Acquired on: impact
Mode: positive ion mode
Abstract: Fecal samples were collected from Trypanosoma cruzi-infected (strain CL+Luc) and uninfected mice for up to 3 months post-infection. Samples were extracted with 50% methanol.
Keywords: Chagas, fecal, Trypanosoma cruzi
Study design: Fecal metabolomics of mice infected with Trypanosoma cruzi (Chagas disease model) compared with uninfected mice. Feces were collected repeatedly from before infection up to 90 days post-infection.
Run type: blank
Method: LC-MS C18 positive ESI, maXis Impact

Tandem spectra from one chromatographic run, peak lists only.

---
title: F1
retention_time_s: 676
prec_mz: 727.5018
mass: [87.049,226.957,447.291,724.246,724.496,724.740,724.989,725.154,725.249,725.502]
height: [22,20,24,29,74,100,80,33,70,55]

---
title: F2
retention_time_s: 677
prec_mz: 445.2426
mass: [90.982,158.970,176.065,379.000,399.238,400.244,443.257,443.334,445.243]
height: [9,8,5,5,31,6,5,22,100]

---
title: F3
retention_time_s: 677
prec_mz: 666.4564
mass: [226.956,233.176,409.271,447.294,467.313,496.331,525.350,525.855,583.894,666.458]
height: [53,18,30,21,23,20,23,19,16,100]

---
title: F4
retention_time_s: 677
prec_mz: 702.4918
mass: [87.049,117.095,158.968,175.137,226.954,389.248,467.312,475.297,698.951,699.464]
height: [57,32,18,24,100,18,19,16,48,43]

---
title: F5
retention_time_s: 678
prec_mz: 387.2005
mass: [90.980,184.893,216.926,341.196,385.257,387.200]
height: [5,7,5,27,21,100]

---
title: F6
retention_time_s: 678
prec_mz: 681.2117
mass: [389.254,409.272,438.290,439.280,447.291,467.314,677.713,678.412,679.465,681.213]
height: [8,8,8,7,8,8,20,14,10,100]

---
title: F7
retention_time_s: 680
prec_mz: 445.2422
mass: [90.984,158.968,172.037,176.071,341.193,378.084,399.238,400.242,443.334,445.245]
height: [6,6,6,6,7,6,31,9,31,100]

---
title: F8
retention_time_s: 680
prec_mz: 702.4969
mass: [87.049,117.095,158.967,175.137,226.956,447.295,583.395,690.464,698.956,699.464]
height: [56,21,18,29,100,16,19,20,55,51]

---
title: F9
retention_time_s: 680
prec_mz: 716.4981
mass: [117.096,438.288,439.293,467.314,713.488,713.739,713.990,714.242,714.496,714.741]
height: [32,17,18,15,81,100,78,71,32,25]

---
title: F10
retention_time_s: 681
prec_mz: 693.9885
mass: [117.095,216.927,467.312,505.332,612.923,681.213,691.456,691.971,692.222,692.472]
height: [13,12,11,11,11,11,18,64,78,100]

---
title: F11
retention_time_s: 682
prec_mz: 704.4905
mass: [87.049,117.095,158.970,175.136,186.126,203.128,226.954,702.480,702.733,702.980]
height: [58,41,23,33,21,22,100,44,65,96]

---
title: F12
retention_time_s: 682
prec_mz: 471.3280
mass: [135.004,471.329]
height: [6,100]

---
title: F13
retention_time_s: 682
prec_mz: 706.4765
mass: [87.049,186.127,226.954,702.983,703.230,703.475,703.723,704.474,704.972,706.482]
height: [21,8,18,13,23,20,12,12,8,100]

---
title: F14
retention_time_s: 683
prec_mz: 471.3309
mass: [135.007,158.968,471.330]
height: [5,5,100]

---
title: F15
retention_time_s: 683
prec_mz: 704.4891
mass: [87.048,117.094,158.966,175.137,226.954,496.332,670.458,702.477,702.735,702.982]
height: [62,42,31,27,100,25,28,35,57,98]

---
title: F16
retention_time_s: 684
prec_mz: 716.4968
mass: [117.096,175.134,409.273,525.347,713.484,713.737,713.986,714.240,714.480,714.741]
height: [17,20,23,18,76,100,99,80,60,25]

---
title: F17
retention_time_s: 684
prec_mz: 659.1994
mass: [175.137,216.926,389.250,438.291,467.307,496.339,569.381,583.398,655.688,659.198]
height: [9,8,8,8,13,8,9,9,7,100]

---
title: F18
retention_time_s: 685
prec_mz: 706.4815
mass: [87.048,117.095,175.135,226.956,702.982,703.230,703.478,704.469,704.977,706.481]
height: [22,11,16,26,23,25,19,15,12,100]

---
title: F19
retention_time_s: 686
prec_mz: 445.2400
mass: [107.971,175.037,176.069,318.056,341.189,399.235,400.241,443.309,443.338,445.242]
height: [10,7,6,7,6,20,9,17,28,100]

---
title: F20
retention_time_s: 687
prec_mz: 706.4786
mass: [87.048,117.095,158.967,226.954,438.289,496.333,702.985,703.229,703.473,706.480]
height: [12,12,13,16,12,13,19,21,21,100]

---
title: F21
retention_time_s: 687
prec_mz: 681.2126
mass: [226.954,409.270,525.357,677.405,677.456,677.712,677.961,678.411,679.457,681.212]
height: [12,11,13,11,15,40,11,30,13,100]

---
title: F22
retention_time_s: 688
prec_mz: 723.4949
mass: [87.048,117.094,203.131,226.954,389.241,505.335,706.471,709.473,709.813,721.242]
height: [100,55,52,53,30,35,49,37,37,30]

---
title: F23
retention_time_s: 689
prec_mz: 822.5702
mass: [157.108,409.270,438.290,438.789,467.307,496.333,525.349,525.854,795.543,822.569]
height: [8,12,12,8,9,12,15,8,10,100]

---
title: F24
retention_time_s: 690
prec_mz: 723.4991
mass: [81.036,87.049,117.093,226.955,233.179,371.243,389.246,438.289,554.366,720.997]
height: [31,100,29,23,26,25,32,29,24,28]

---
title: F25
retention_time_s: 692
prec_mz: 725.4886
mass: [87.049,175.136,200.124,203.126,226.956,706.978,707.234,709.482,709.813,725.484]
height: [32,9,8,11,11,13,13,8,8,100]

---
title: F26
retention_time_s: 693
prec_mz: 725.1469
mass: [87.048,117.094,175.137,203.131,467.315,525.359,706.474,706.728,706.980,725.152]
height: [19,9,6,6,7,7,10,8,12,100]

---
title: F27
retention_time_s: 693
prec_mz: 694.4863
mass: [226.955,438.288,447.298,467.312,525.354,554.371,691.470,691.969,692.223,692.474]
height: [79,43,30,42,31,30,33,54,100,45]

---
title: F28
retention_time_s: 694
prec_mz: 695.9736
mass: [226.955,438.292,525.354,525.856,554.364,555.365,612.419,670.455,692.465,695.975]
height: [26,23,24,27,22,21,22,20,24,100]

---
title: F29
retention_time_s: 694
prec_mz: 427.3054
mass: [90.981,158.968,163.001,226.952,425.343,427.303]
height: [28,42,5,14,4,100]

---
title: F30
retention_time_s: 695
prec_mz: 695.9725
mass: [216.927,226.955,233.181,389.252,409.769,438.289,525.351,612.919,692.466,695.976]
height: [16,31,15,15,18,19,21,15,16,100]

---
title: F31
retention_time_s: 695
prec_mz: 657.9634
mass: [226.955,351.227,380.250,409.273,438.296,467.309,525.355,583.392,584.393,654.927]
height: [100,50,54,69,65,61,55,99,57,81]

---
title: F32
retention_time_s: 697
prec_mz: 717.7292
mass: [99.086,117.094,233.175,438.290,467.309,496.335,713.988,714.244,714.488,717.739]
height: [10,13,11,11,10,9,19,19,13,100]

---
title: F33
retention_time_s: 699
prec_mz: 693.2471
mass: [117.094,175.136,226.955,409.277,438.291,525.356,612.418,612.919,691.471,691.728]
height: [46,42,47,47,88,45,53,48,100,63]

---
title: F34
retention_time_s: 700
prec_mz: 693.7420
mass: [226.955,409.272,467.308,525.356,554.877,583.899,691.468,691.730,691.984,692.223]
height: [95,66,54,91,63,53,99,85,100,82]

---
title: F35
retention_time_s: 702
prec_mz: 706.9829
mass: [87.049,226.954,467.308,489.316,583.389,703.479,704.469,704.977,705.463,706.979]
height: [13,17,11,10,12,17,20,10,22,100]

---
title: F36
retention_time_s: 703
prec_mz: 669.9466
mass: [87.048,158.968,226.953,666.205,666.458,666.711,666.961,667.217,667.455,669.944]
height: [24,26,69,26,96,57,37,17,20,100]

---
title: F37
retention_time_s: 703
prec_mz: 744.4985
mass: [87.048,203.131,233.178,341.199,417.251,475.287,741.506,742.503,742.757,744.500]
height: [21,13,7,7,8,6,10,8,13,100]

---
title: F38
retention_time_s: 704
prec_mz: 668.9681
mass: [158.968,226.956,665.957,666.208,666.460,666.711,666.774,666.959,667.109,667.454]
height: [16,36,59,93,100,44,19,21,15,10]

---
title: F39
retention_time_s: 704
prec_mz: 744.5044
mass: [87.050,99.084,203.129,229.149,706.985,725.496,728.999,742.506,742.766,744.501]
height: [31,6,8,7,6,9,10,11,11,100]

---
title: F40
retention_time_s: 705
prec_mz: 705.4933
mass: [158.968,226.957,362.931,467.312,583.400,702.486,702.734,702.986,703.240,703.732]
height: [37,82,19,21,19,77,100,76,53,20]

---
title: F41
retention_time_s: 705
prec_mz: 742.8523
mass: [87.050,117.096,200.126,203.132,226.957,739.266,739.499,739.760,740.007,740.509]
height: [100,29,38,34,36,83,83,84,56,38]

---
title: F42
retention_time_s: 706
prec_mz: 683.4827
mass: [226.954,467.317,533.346,583.899,680.473,680.723,680.968,681.216,681.473,681.721]
height: [20,26,21,23,45,53,100,49,35,27]

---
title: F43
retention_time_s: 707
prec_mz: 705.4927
mass: [117.097,226.957,362.931,447.299,496.335,702.484,702.734,702.988,703.240,703.483]
height: [15,100,18,12,17,62,59,55,53,21]

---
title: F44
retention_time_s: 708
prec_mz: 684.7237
mass: [117.095,157.126,409.265,417.269,475.302,583.403,681.220,681.466,681.721,684.721]
height: [13,13,8,9,8,8,18,18,9,100]

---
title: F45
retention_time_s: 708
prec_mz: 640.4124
mass: [226.960,617.917,636.941,637.118,637.185,637.445,637.691,637.953,638.191,640.413]
height: [7,9,34,7,42,52,35,18,12,100]

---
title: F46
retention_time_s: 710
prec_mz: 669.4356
mass: [87.049,226.955,665.957,666.207,666.461,666.712,666.966,667.217,667.451,669.433]
height: [13,41,71,84,100,59,33,21,13,65]

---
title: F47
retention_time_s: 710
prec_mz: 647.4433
mass: [158.966,175.036,226.959,378.078,402.260,467.810,496.334,525.354,623.430,647.436]
height: [30,19,27,18,19,22,18,30,15,100]

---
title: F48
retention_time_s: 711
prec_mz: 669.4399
mass: [90.980,158.967,226.955,665.955,666.206,666.455,666.709,666.957,667.446,669.434]
height: [16,35,51,47,79,100,35,26,15,89]

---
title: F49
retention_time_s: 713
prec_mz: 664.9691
mass: [158.969,226.954,409.265,409.768,467.312,662.443,662.702,662.957,663.197,663.461]
height: [30,100,25,22,41,36,34,23,20,32]

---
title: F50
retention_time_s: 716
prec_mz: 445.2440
mass: [158.966,175.040,176.070,318.062,378.075,399.239,400.243,443.308,443.337,445.243]
height: [6,6,9,5,6,27,9,10,12,100]

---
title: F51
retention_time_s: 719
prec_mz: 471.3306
mass: [184.894,471.331]
height: [4,100]

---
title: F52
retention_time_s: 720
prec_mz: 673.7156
mass: [87.050,117.097,351.228,496.331,525.349,641.950,670.440,670.712,670.960,673.712]
height: [14,14,9,10,10,11,22,12,17,100]

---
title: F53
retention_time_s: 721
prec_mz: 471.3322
mass: [135.007,471.331]
height: [5,100]

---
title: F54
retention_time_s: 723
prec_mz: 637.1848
mass: [87.047,90.981,158.968,226.955,380.247,467.320,496.328,525.859,612.414,637.186]
height: [8,20,25,87,7,9,11,8,11,100]

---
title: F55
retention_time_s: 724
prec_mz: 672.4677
mass: [361.224,380.248,409.265,482.316,496.335,540.356,583.897,669.433,669.935,670.438]
height: [10,13,13,11,11,11,13,100,75,40]

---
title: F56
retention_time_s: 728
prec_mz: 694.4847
mass: [115.080,226.955,496.339,525.353,554.373,691.476,691.721,691.974,692.228,692.469]
height: [21,34,22,23,37,100,70,80,65,31]
